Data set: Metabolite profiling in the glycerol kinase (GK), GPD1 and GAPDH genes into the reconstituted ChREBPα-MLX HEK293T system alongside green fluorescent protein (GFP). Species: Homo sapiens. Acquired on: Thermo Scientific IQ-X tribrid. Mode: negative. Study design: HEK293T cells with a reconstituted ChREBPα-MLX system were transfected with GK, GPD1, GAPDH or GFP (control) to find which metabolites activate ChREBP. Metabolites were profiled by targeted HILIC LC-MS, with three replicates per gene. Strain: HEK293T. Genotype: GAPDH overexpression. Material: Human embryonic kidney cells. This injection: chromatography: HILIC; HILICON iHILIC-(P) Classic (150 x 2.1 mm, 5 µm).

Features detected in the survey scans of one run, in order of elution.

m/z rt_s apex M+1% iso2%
243.098 474 8.5e4 - -
90.986 474 7.1e4 - -
74.026 474 6.0e4 - -
74.027 474 5.7e4 - -
308.099 474 5.6e4 - -
111.009 474 5.2e4 - -
183.974 474 2.8e4 - -
74.027 474 2.3e4 - -
283.105 474 1.7e4 - -
215.067 474 1.7e4 - -
217.083 476 8.9e4 - -
144.067 476 8.8e4 - -
249.985 476 8.8e4 - -
146.028 476 8.3e4 - -
113.024 476 7.4e4 9 -
450.173 476 6.6e4 19 -
188.056 476 6.4e4 - -
162.041 476 6.2e4 - -
157.014 476 5.7e4 - -
144.030 476 5.2e4 - -
86.025 476 3.6e4 - -
495.086 476 3.0e4 14 -
382.550 476 3.0e4 - -
167.997 476 2.8e4 - -
134.895 476 2.6e4 - -
197.012 476 2.6e4 - -
261.073 476 1.8e4 - -
113.038 476 1.8e4 - -
766.107 476 1.6e4 - -
177.040 477 8.3e4 - -
304.061 477 3.2e4 - -
237.055 477 1.4e4 - -
321.087 477 1.3e4 - -
243.027 479 1.5e5 7 -
229.029 479 5.8e4 8 -
337.093 479 5.5e4 - -
437.960 479 3.3e4 16 -
257.091 480 3.8e4 - -
343.091 480 3.7e4 - -
134.925 480 2.5e4 - -
141.049 480 1.6e4 - -
703.224 480 1.5e4 - -
118.951 480 1.4e4 - -
196.926 480 1.2e4 - -
731.256 482 1.7e5 23 -
397.114 482 1.7e5 12 -
233.078 482 1.4e5 8 -
218.035 482 1.1e5 6 34
445.091 482 1.1e5 10 -
242.080 482 1.1e5 6 10
306.051 482 1.0e5 7 -
763.246 482 1.0e5 22 -
228.064 482 8.5e4 5 -
272.090 482 7.4e4 8 -
591.196 482 6.4e4 16 -
200.069 482 4.8e4 - -
269.089 482 3.3e4 - -
612.170 482 3.3e4 - -
914.322 482 3.1e4 - -
226.048 482 2.9e4 - -
140.012 482 2.7e4 - -
184.038 482 2.2e4 - -
774.262 482 2.0e4 - -
584.167 482 2.0e4 - -
138.980 482 2.0e4 - -
795.236 482 2.0e4 - -
365.125 482 1.9e4 - -
608.211 482 1.8e4 - -
123.993 482 1.8e4 - -
229.059 482 1.7e4 - -
167.035 482 1.6e4 - -
580.180 482 1.5e4 - -
429.104 482 1.5e4 - -
103.004 483 2.0e5 3 -
229.083 483 3.3e4 - -
752.193 483 3.3e4 - -
903.269 483 3.1e4 - -
288.084 483 2.8e4 - -
489.117 483 2.0e4 - -
78.961 483 1.7e4 - -
209.070 483 1.4e4 - -
307.114 485 2.0e5 13 -
386.062 485 1.6e5 10 -
720.204 485 1.3e5 21 -
537.138 485 8.8e4 13 -
300.049 485 7.1e4 8 -
569.128 485 5.2e4 - -
892.217 485 2.5e4 - -
152.996 485 1.5e4 - -
207.051 485 1.2e4 - -
526.086 486 1.4e5 12 -
709.152 486 7.0e4 20 -
479.128 486 4.5e4 - -
698.099 486 3.4e4 - -
881.165 486 2.1e4 - -
73.029 488 8.1e4 - -
225.099 488 5.9e4 - -
171.013 488 5.7e4 - -
208.962 488 4.2e4 - -
359.168 488 4.0e4 11 -
99.009 488 3.8e4 - -
197.003 488 3.4e4 - -
270.931 488 3.4e4 - -
212.963 488 2.7e4 - -
171.017 488 2.4e4 - -
351.006 488 2.4e4 - -
192.988 488 2.4e4 - -
78.960 488 2.3e4 - -
402.072 488 1.9e4 - -
256.969 488 1.8e4 - -
410.027 488 1.8e4 - -
366.966 488 1.7e4 - -
380.976 488 1.4e4 - -
274.980 488 1.4e4 - -
248.984 488 1.3e4 - -
319.043 489 1.2e5 - -
253.050 489 1.0e5 9 -
327.029 489 7.0e4 - -
302.056 489 6.1e4 - -
205.035 489 2.9e4 - -
495.042 489 2.0e4 - -
193.035 489 1.9e4 - -
317.028 491 1.0e5 - -
133.014 491 6.6e4 - -
174.088 492 1.6e5 6 -
131.083 492 1.3e5 - -
558.064 492 4.7e4 15 -
401.015 492 4.3e4 - -
360.016 492 3.7e4 - -
341.004 494 1.3e5 8 -
259.022 494 1.2e5 7 -
194.997 494 8.7e4 17 -
203.067 494 5.7e4 8 -
171.041 494 4.3e4 - -
274.104 494 3.9e4 - -
185.057 494 3.0e4 - -
493.026 494 2.3e4 - -
145.020 495 3.4e4 - -
101.027 495 3.1e4 - -
101.028 495 2.8e4 - -
365.999 495 1.9e4 - -
400.975 495 1.4e4 - -
789.139 497 1.3e5 28 -
398.955 497 1.2e5 - -
200.986 497 1.1e5 - -
380.945 497 8.5e4 - -
268.916 497 7.1e4 11 -
124.007 497 6.0e4 - -
776.071 497 5.2e4 - -
246.968 497 4.4e4 - -
435.145 497 4.0e4 - -
228.957 497 3.0e4 - -
174.947 497 2.6e4 - -
283.264 497 2.3e4 - -
352.056 497 2.3e4 - -
130.062 497 2.2e4 - -
133.052 497 1.7e4 - -
241.980 497 1.5e4 - -
72.970 497 1.3e4 - -
98.025 498 1.4e5 5 -
98.967 498 1.3e5 - -
644.029 498 1.3e5 20 13
87.009 498 1.2e5 - -
80.965 498 1.1e5 - -
248.957 498 1.0e5 - -
632.070 498 9.2e4 21 -
494.046 498 8.7e4 16 -
116.960 498 8.4e4 - -
313.044 498 7.2e4 - -
126.905 498 7.1e4 - -
96.009 498 6.6e4 - -
628.055 498 6.5e4 20 -
82.030 498 6.4e4 - -
710.047 498 6.2e4 23 -
85.004 498 5.5e4 - -
265.148 498 5.5e4 13 -
100.040 498 4.9e4 - -
96.966 498 4.8e4 - -
95.980 498 4.7e4 - -
614.059 498 4.7e4 24 -
73.029 498 4.7e4 - -
270.812 498 4.5e4 - -
75.009 498 4.2e4 - -
85.029 498 3.7e4 - -
239.016 498 3.4e4 - -
86.025 498 3.2e4 - -
103.040 498 3.2e4 - -
84.009 498 3.1e4 - -
135.045 498 3.1e4 - -
131.035 498 3.1e4 - -
93.034 498 3.0e4 - -
182.997 498 3.0e4 - -
563.067 498 3.0e4 - -
402.995 498 2.7e4 - -
71.014 498 2.5e4 - -
428.026 498 2.3e4 - -
97.041 498 2.3e4 - -
110.025 498 2.3e4 - -
631.073 498 2.2e4 - -
91.040 498 2.1e4 - -
